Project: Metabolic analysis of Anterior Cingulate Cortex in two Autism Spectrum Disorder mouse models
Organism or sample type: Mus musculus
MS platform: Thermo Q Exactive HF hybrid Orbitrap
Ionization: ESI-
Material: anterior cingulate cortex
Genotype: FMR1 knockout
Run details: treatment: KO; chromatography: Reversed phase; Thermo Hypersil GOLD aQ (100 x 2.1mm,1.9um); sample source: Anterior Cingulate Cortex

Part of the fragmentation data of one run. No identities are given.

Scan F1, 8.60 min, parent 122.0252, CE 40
66.0350 43
94.0301 100
122.0249 98

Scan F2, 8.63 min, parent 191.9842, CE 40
53.2232 2
59.0140 100
59.0484 2
79.1669 2
107.9267 6
133.3565 2
186.5906 2

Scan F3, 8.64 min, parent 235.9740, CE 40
59.0140 100
60.0173 2
191.9845 8
208.9513 3
235.9742 5

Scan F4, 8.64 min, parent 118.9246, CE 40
99.9258 3
101.9241 8
101.9309 2
118.9247 100

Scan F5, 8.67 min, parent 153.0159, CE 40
52.7219 8
55.3143 8
90.2046 8
111.0364 8
133.0096 100
153.0166 22

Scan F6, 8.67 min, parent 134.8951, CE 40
99.9260 5
134.8950 100

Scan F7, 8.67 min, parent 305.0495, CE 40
62.7441 100
151.6311 94
153.5801 96

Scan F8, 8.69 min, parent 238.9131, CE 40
59.0140 100
60.0173 3
61.0179 3
116.9288 19
142.9253 3
152.9331 3
176.8949 3
194.9067 10
194.9808 3
211.9457 4
238.9141 4

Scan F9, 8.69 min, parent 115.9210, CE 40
99.9260 40
100.9263 1
115.9210 100

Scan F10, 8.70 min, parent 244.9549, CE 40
73.6380 7
86.9224 6
89.8314 7
142.9253 100
244.9554 41

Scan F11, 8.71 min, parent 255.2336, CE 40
116.9286 1
255.2337 100

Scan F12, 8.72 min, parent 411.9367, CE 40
59.0139 100
83.1180 37
138.0324 34
235.9731 65
279.2383 34
402.1770 34
